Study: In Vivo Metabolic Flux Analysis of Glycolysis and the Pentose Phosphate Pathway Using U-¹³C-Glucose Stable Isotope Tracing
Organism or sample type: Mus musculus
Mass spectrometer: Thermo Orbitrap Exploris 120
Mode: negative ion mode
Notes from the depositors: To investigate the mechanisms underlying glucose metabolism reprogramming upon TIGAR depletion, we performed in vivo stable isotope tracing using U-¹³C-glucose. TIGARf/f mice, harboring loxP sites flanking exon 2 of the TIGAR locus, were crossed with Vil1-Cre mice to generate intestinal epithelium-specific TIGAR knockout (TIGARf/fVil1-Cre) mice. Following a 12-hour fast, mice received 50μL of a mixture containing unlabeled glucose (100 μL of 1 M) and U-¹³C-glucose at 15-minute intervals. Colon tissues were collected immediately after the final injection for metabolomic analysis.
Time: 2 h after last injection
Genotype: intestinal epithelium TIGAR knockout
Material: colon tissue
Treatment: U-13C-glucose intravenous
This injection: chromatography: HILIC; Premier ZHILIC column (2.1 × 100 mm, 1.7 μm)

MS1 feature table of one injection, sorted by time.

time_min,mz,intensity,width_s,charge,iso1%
1.78,99.9258,2.7e5,14,-,-
1.78,194.9058,1.5e6,11,-,-
1.78,160.9355,4.6e5,16,-,-
1.78,218.9583,2.7e5,13,-,-
1.78,190.9860,2.5e5,31,-,-
1.80,180.0336,6.6e5,1,1,10
1.80,159.9392,4.1e5,14,-,-
1.80,176.0135,2.6e5,3,-,-
1.81,134.8947,5.3e5,2,-,-
1.82,168.9894,6.6e5,4,-,-
1.82,293.8863,2.5e5,2,-,-
1.82,291.8892,4.2e5,2,-,-
1.82,108.0203,4.1e5,1,-,-
1.82,546.9892,2.0e6,1,1,50
1.82,419.9380,2.0e6,2,-,-
1.82,418.9403,8.4e5,2,-,-
1.82,421.9347,8.0e5,2,-,-
1.82,349.0257,7.0e5,2,1,6
1.82,420.9356,5.6e5,2,-,-
1.82,279.9570,5.4e5,3,-,-
1.82,445.9592,5.4e5,2,-,-
1.82,278.9591,5.3e5,2,-,-
1.82,500.8994,3.1e5,2,-,-
1.83,244.9330,1.7e6,2,1,4
1.83,161.0027,5.5e5,2,-,-
1.83,262.9436,3.5e5,2,-,-
1.83,364.9996,3.3e5,2,-,-
1.83,80.9652,1.9e6,3,-,-
1.83,112.0517,6.4e5,8,-,-
1.83,255.9125,2.5e5,2,-,-
1.84,137.0107,7.8e5,3,1,17
1.84,407.9459,3.5e5,2,-,-
1.84,164.0216,1.2e6,3,1,14
1.84,152.0232,5.6e5,2,-,-
1.84,524.0024,5.1e5,2,1,23
1.84,79.9572,4.2e5,3,-,-
1.85,248.9569,7.7e5,3,1,7
1.85,202.0788,6.9e5,4,1,19
1.85,315.0518,4.4e5,2,1,17
1.85,337.0337,4.3e5,2,1,15
1.85,251.9515,1.4e6,3,1,12
1.85,203.0866,3.7e5,4,-,-
1.86,108.0203,2.0e6,2,1,5
1.86,117.9287,1.1e6,2,-,-
1.86,103.0037,5.6e5,3,-,-
1.86,512.0102,5.5e5,2,1,18
1.86,341.0154,2.4e5,2,-,-
1.86,89.0244,6.1e5,4,-,-
1.86,114.9493,4.0e5,6,-,-
1.86,419.0004,3.6e5,3,-,-
1.87,419.9980,7.3e5,2,1,15
1.87,168.9893,6.1e5,1,-,-
1.87,325.0416,5.7e5,2,1,19
1.87,326.9881,4.1e5,4,1,12
1.87,267.9648,3.0e5,4,1,11
1.87,117.9287,1.2e6,5,-,-
1.87,327.9860,7.4e5,4,1,13
1.88,99.0087,3.1e5,1,-,-
1.89,159.9392,4.6e5,4,-,-
1.89,249.0075,3.1e5,3,1,11
1.90,229.9298,3.2e5,4,-,-
1.90,271.9404,2.8e5,3,1,10
1.90,203.0230,2.6e5,6,-,-
1.91,134.8947,3.7e5,2,-,-
1.91,117.0557,3.0e5,3,-,-
1.92,283.0684,6.4e5,4,1,16
1.92,89.0244,5.9e5,5,-,-
1.92,87.0087,1.1e6,1,-,-
1.93,142.9986,4.7e5,2,-,-
1.94,118.9269,3.3e5,5,-,-
1.95,85.0295,2.4e5,5,-,-
1.95,99.0088,6.8e5,3,1,6
1.95,142.9986,6.6e5,1,-,-
1.95,377.0714,3.5e5,4,-,-
1.95,85.0043,2.7e5,11,-,-
1.96,87.0087,2.5e6,2,1,11
1.96,573.1102,8.6e5,4,-,-
1.96,173.0091,8.3e5,5,1,9
1.96,90.0188,8.1e5,4,-,-
1.96,114.9341,7.5e5,17,-,-
1.96,168.9893,5.5e5,2,-,-
1.96,591.0740,5.2e5,4,-,-
1.96,118.9269,4.2e5,7,-,-
1.96,203.9474,3.5e5,6,1,13
1.96,366.9986,1.8e6,3,1,11
1.96,270.0836,1.2e6,3,-,-
1.96,272.0902,1.1e6,3,1,16
1.96,135.0312,9.7e5,4,1,8
1.96,268.0708,7.9e5,3,-,-
1.96,860.1534,4.6e5,3,1,51
1.96,203.0866,4.0e5,3,-,-
1.96,330.0692,3.5e5,3,1,16
1.96,99.9258,3.4e5,22,-,-
1.96,112.9879,3.2e5,4,-,-
1.96,859.1548,2.8e5,3,-,-
1.96,191.0197,2.5e5,4,-,-
1.96,145.0143,2.4e5,4,-,-
1.96,117.9287,1.5e6,17,1,9
1.96,592.0717,1.1e6,4,1,26
1.96,271.0869,7.9e5,4,-,-
1.96,803.2353,2.5e5,2,1,46
1.96,111.0088,2.5e5,5,-,-
1.97,557.1361,8.7e5,4,1,34
1.97,114.9493,4.8e5,6,-,-
1.97,384.0120,5.3e5,6,1,13
1.97,444.0327,5.2e5,5,-,-
1.97,134.0472,3.3e5,18,-,-
1.97,574.1140,2.7e5,3,1,25
1.98,168.9894,5.5e5,4,-,-
1.98,134.8947,4.9e5,4,-,-
1.98,383.0143,2.5e5,5,-,-
1.99,160.9355,7.7e5,7,-,-
1.99,443.0355,5.6e5,5,-,-
1.99,349.0765,3.8e5,6,-,-
2.01,159.9392,5.3e5,4,-,-
2.01,90.0188,2.5e5,2,-,-
2.03,168.9894,4.7e5,3,-,-
2.03,142.9249,2.9e5,2,-,-
2.05,191.9838,6.0e5,14,-,-
2.05,229.9299,3.2e5,15,-,-
2.06,159.9392,5.6e5,3,-,-
2.06,134.8948,4.2e5,1,-,-
2.06,191.9838,6.3e5,34,-,-
2.06,271.9404,3.0e5,12,-,-
2.08,236.9713,1.4e6,50,-,-
2.08,134.8947,4.9e5,6,-,-
2.09,203.0231,3.0e5,7,1,10
2.10,89.0244,6.6e5,8,-,-
2.10,249.0075,3.7e5,3,1,9
2.10,168.9894,4.7e5,2,-,-
2.10,114.9493,4.4e5,2,-,-
2.11,159.9392,6.7e5,3,1,7
2.11,134.8947,5.9e5,1,-,-
2.11,142.9249,4.1e5,5,-,-
2.11,118.9269,3.1e5,7,-,-
2.12,103.0400,2.7e5,1,-,-
2.12,150.0421,4.1e5,1,-,-
2.13,160.9355,1.9e6,8,-,-
2.13,265.1479,6.1e5,23,1,15
2.13,134.8946,6.1e5,1,-,-
2.13,114.9493,4.1e5,2,-,-
2.14,306.0834,3.3e5,5,1,14
2.14,322.0610,2.5e5,4,-,-
2.14,341.0314,9.9e5,5,1,14
2.14,150.0421,5.1e5,2,1,10
2.14,280.0125,4.4e5,5,1,13
2.14,446.0891,4.1e5,3,1,19
2.14,246.0748,3.3e5,5,-,-
2.14,147.0452,9.3e5,2,1,11
2.14,340.0336,4.0e5,5,-,-
2.15,159.9392,7.4e5,3,-,-
2.15,142.9249,5.0e5,4,-,-
2.15,203.0230,2.8e5,4,-,-
2.16,161.9356,2.7e5,12,1,17
2.17,89.0244,7.8e5,2,-,-
2.17,114.9493,4.1e5,2,-,-
2.17,168.9894,4.9e5,9,-,-
2.18,134.0472,2.9e5,9,-,-
2.19,238.9128,7.8e5,10,-,-
2.19,195.9058,4.7e5,15,1,14
2.19,100.9336,2.8e5,5,-,-
2.19,217.8539,2.7e5,12,-,-
2.19,320.9556,1.2e6,2,1,5
2.19,276.9657,4.4e5,2,1,8
2.19,248.9705,3.5e5,2,1,14
2.20,134.8947,8.4e5,6,-,-
2.20,136.8917,2.5e5,12,-,-
2.20,170.8332,3.3e5,4,1,6
2.20,304.9791,2.7e5,14,1,17
2.21,159.9392,8.7e5,4,-,-
2.21,160.9355,2.2e6,5,-,-
2.21,99.9258,2.7e5,2,-,-
2.22,173.0091,4.0e5,2,-,-
2.22,290.9450,3.0e5,1,-,-
2.23,141.0169,7.8e5,15,-,-
2.23,142.9986,4.8e5,1,-,-
2.23,147.0452,3.1e5,2,-,-
2.23,217.0030,2.0e6,55,1,6
2.24,103.0401,2.1e6,2,1,5
2.24,203.0230,3.4e5,6,-,-
2.24,156.9908,2.4e5,1,-,-
2.24,153.0306,4.5e5,1,-,-
2.24,85.0043,3.0e5,12,-,-
2.24,208.1190,6.6e5,3,1,11
2.25,222.1347,6.3e5,3,1,11
2.25,204.1241,5.4e5,3,1,10
2.26,265.0366,6.2e5,5,1,11
2.26,323.2188,3.3e5,3,1,23
2.26,293.2082,6.8e5,3,1,16
2.26,306.0493,5.6e5,4,-,-
2.27,243.0622,2.4e6,4,1,11
2.27,398.2660,4.3e5,3,1,22
2.27,142.9986,3.9e5,2,1,12
2.27,283.1639,1.1e6,3,1,12
2.27,212.0904,7.8e5,4,1,9
2.27,153.0306,7.1e5,3,1,10
2.27,112.0517,6.7e5,34,1,9
2.27,288.0766,5.7e5,5,1,17
2.27,134.0472,3.2e5,4,-,-
2.27,299.1379,3.0e5,3,1,12
2.28,378.1205,2.4e6,3,1,13
2.28,307.0472,1.6e6,5,1,11
2.28,449.1939,9.4e5,2,1,17
2.28,377.1228,6.6e5,3,-,-
2.28,168.9894,4.8e5,29,-,-
2.28,448.1963,3.7e5,2,-,-
2.28,317.1017,3.0e5,3,1,22
2.28,272.0990,7.0e5,4,1,9
2.28,294.1559,6.6e5,2,1,15
2.28,246.0281,6.0e5,4,1,9
2.28,396.2180,3.0e5,9,1,23
2.28,343.1724,2.6e5,3,1,17
2.28,247.0260,3.4e5,4,-,-
2.29,160.0074,3.7e5,6,-,-
2.29,85.0043,3.1e5,6,-,-
2.29,354.0761,3.1e5,2,1,12
2.29,73.0295,2.7e5,41,-,-
2.29,293.1754,2.6e5,5,1,19
2.29,70.0298,2.5e5,6,-,-
2.29,173.0091,5.5e5,7,-,-
2.29,231.1350,5.0e5,3,1,12
2.29,142.9986,4.8e5,7,-,-
2.29,297.1932,4.3e5,2,1,12
2.29,114.9341,3.1e5,2,-,-
2.30,163.0612,1.7e6,3,1,7
2.30,223.0823,1.3e6,3,1,10
2.30,159.9392,4.9e5,1,-,-
2.30,199.0379,3.1e5,2,-,-
2.31,262.9864,8.6e5,2,1,6
2.31,193.0288,3.9e5,2,-,-
2.31,155.0462,2.4e5,1,-,-
2.31,114.9493,4.0e5,2,-,-
2.32,142.9249,3.6e5,2,-,-
2.32,224.0234,3.0e5,6,-,-
2.33,159.9392,7.1e5,2,-,-
2.33,189.0339,7.4e5,4,1,6
2.33,155.0462,5.8e5,3,-,-
2.33,142.9249,4.3e5,1,-,-
2.33,134.0472,2.9e5,3,-,-
2.34,134.8947,6.5e5,4,-,-
2.34,243.0180,6.5e5,3,1,10
2.34,288.9592,2.4e5,3,-,-
2.34,160.9355,2.0e6,2,-,-
2.35,304.9747,2.6e5,3,1,16
2.35,117.9287,1.3e6,4,1,9
2.35,114.9493,4.2e5,4,-,-
2.36,122.9758,3.0e5,6,-,-
2.36,88.0404,2.4e5,13,-,-
2.36,142.9249,4.2e5,3,-,-
2.36,211.9292,2.4e5,6,-,-
2.37,203.0231,3.3e5,6,-,-
2.37,226.9964,5.3e5,12,1,8
2.38,117.9287,1.5e6,5,-,-
2.38,114.9341,6.2e5,13,-,-
2.38,195.9058,5.7e5,14,1,12
2.38,154.9474,3.2e5,8,-,-
2.38,359.0165,2.9e5,4,1,10
2.38,242.0782,2.5e6,3,1,11
2.38,109.0407,4.7e5,3,1,7
2.38,112.0404,4.4e5,2,1,11
2.38,161.9356,2.4e5,19,-,-
2.39,190.0180,5.8e5,2,-,-
2.39,132.0125,5.8e5,5,1,8
2.40,159.9392,7.7e5,1,-,-
2.40,170.8332,4.3e5,5,-,-
2.40,224.9067,3.2e5,6,-,-
2.41,89.0244,8.4e5,4,-,-
2.42,114.9493,3.8e5,2,-,-
2.42,203.0231,3.5e5,7,-,-
2.42,134.0472,2.8e5,1,-,-
2.42,159.9392,7.4e5,1,-,-
2.42,106.9808,2.4e5,3,-,-
2.43,170.8332,6.1e5,7,1,8
2.44,159.9392,7.9e5,2,1,5
2.45,238.9128,6.8e5,17,-,-
2.45,196.0285,1.5e6,1,-,-
2.45,99.9258,3.0e5,20,-,-
2.46,142.9249,4.9e5,7,-,-
2.46,199.0385,3.8e5,1,-,-
2.46,160.9357,1.9e6,2,-,-
2.46,136.8920,3.4e5,1,-,-
2.46,94.9808,3.1e5,2,-,-
2.46,316.8901,2.8e5,7,1,21
2.47,157.0367,2.0e6,3,1,6
2.47,196.0285,2.0e6,1,1,10
2.47,89.0244,9.0e5,2,-,-
2.47,97.0043,4.3e5,3,-,-
2.47,118.9269,3.5e5,6,-,-
2.47,127.9989,3.2e5,1,-,-
2.47,258.9583,5.5e5,4,1,7
2.47,344.0510,5.3e5,3,1,8
2.47,114.0309,5.0e5,3,-,-
2.47,272.0990,3.8e5,5,1,11
2.47,378.1206,3.6e5,3,1,21
2.47,100.9336,3.1e5,3,-,-
2.47,122.9758,2.6e5,12,-,-
2.47,246.0281,2.5e5,5,-,-
2.47,265.1479,6.8e5,16,1,17
2.48,71.0139,7.5e5,3,1,6
2.48,307.0472,6.5e5,5,1,13
2.48,127.9990,5.3e5,2,-,-
2.48,114.9493,4.3e5,4,-,-
2.49,89.0244,9.0e5,2,-,-
2.49,100.9880,3.0e5,3,-,-
2.50,134.0472,3.1e5,10,-,-
2.50,217.0353,2.7e5,3,-,-
2.50,136.8917,4.2e5,3,-,-
2.51,203.0230,3.7e5,2,-,-
2.51,134.8947,1.3e6,9,-,-
2.51,159.9392,7.1e5,2,-,-
2.51,118.9269,2.6e5,8,-,-
2.52,240.8708,2.9e5,17,-,-
2.52,142.9249,4.0e5,1,-,-
2.52,163.8403,3.5e5,3,-,-
2.52,165.8373,3.4e5,4,-,-
2.53,89.0244,8.7e5,2,-,-
2.53,159.9392,6.8e5,1,-,-
2.54,160.9358,1.7e6,1,-,-
2.54,216.8538,5.7e5,8,-,-
2.54,142.9250,3.6e5,5,-,-
2.56,159.9392,6.5e5,3,-,-
2.56,85.0295,4.6e5,2,-,-
2.56,211.9292,3.1e5,11,-,-
2.56,256.0593,2.9e5,4,1,24
2.57,114.9493,3.4e5,1,-,-
2.57,191.0197,1.9e6,4,1,7
2.57,85.0295,6.5e5,1,-,-
2.58,130.0874,6.0e5,8,-,-
2.58,114.9341,3.3e5,1,-,-
2.59,85.0295,6.1e5,9,-,-
2.59,136.8917,4.3e5,3,-,-
2.59,228.9446,2.4e5,4,-,-
2.59,170.8332,8.0e5,6,-,-
2.59,172.8302,4.0e5,8,-,-
2.60,160.9358,1.3e6,1,-,-
2.60,117.9287,8.3e5,3,-,-
2.60,168.8363,5.1e5,8,-,-
2.60,114.9493,3.7e5,2,-,-
2.61,160.9355,1.4e6,1,-,-
2.61,89.0244,9.0e5,4,-,-
2.61,159.9392,5.9e5,2,-,-
2.61,294.9935,3.8e5,4,-,-
2.61,236.9713,1.3e6,12,-,-
2.61,79.9573,3.9e5,1,-,-
2.61,99.0088,3.4e5,5,-,-
2.61,153.0056,1.7e6,1,1,9
2.61,106.9808,1.6e6,1,-,-
2.61,80.9651,4.0e5,1,-,-
2.61,88.0404,3.9e5,2,-,-
2.62,160.9358,8.9e5,1,-,-
2.62,145.0507,3.5e5,3,-,-
2.62,134.0472,3.4e5,9,-,-
2.63,191.9838,6.0e5,2,-,-
2.64,89.0244,1.1e6,2,-,-
2.64,202.0788,8.9e5,6,-,-
2.64,268.9410,5.9e5,3,1,8
2.64,267.9431,4.3e5,3,-,-
2.64,399.0228,2.4e5,3,1,18
2.65,79.9573,1.8e6,4,-,-
2.65,153.0017,9.7e5,4,-,-
2.65,88.0404,6.9e5,3,1,6
2.65,203.0866,4.4e5,5,-,-
2.65,233.9928,2.5e5,3,1,15
2.65,80.9652,9.1e5,3,-,-
2.65,112.0517,6.5e5,2,-,-
2.66,222.0983,1.4e6,5,1,13
2.66,160.9354,9.2e5,2,-,-
2.67,89.0244,1.2e6,4,-,-
2.67,258.0750,5.8e5,5,1,16
2.67,148.0438,7.4e5,1,-,-
2.68,243.9761,2.4e5,5,-,-
2.69,128.0353,2.0e6,2,1,17
2.69,159.9392,6.2e5,2,-,-
2.69,136.8917,5.4e5,8,-,-
2.69,337.0214,3.7e5,4,1,22
2.69,290.0555,3.4e5,5,-,-
2.69,114.9341,3.3e5,3,-,-
2.70,148.0438,1.1e6,2,1,8
2.70,175.0248,6.5e5,3,-,-
2.70,112.0517,6.3e5,5,-,-
2.70,170.8332,6.3e5,1,-,-
2.70,114.9493,4.1e5,5,-,-
2.70,85.0043,3.5e5,32,-,-
2.70,99.0088,3.2e5,8,-,-
2.70,296.0082,2.9e5,6,1,9
2.70,276.9147,3.4e5,4,-,-
2.70,226.9964,3.3e5,6,-,-
2.70,190.9860,2.5e5,10,-,-
2.70,244.9740,2.4e5,4,1,24
2.70,142.9249,3.2e5,5,-,-
2.70,278.9117,2.7e5,4,-,-
2.71,160.9355,1.3e6,5,-,-
2.71,325.0036,4.8e5,5,-,-
2.71,134.8947,1.5e6,6,-,-
2.71,265.1479,4.5e5,7,-,-
2.71,240.8708,3.4e5,5,-,-
2.72,114.9341,3.9e5,2,-,-
2.73,203.0231,4.0e5,4,-,-
2.73,165.8373,2.8e5,3,-,-
2.73,159.9392,6.1e5,3,1,8
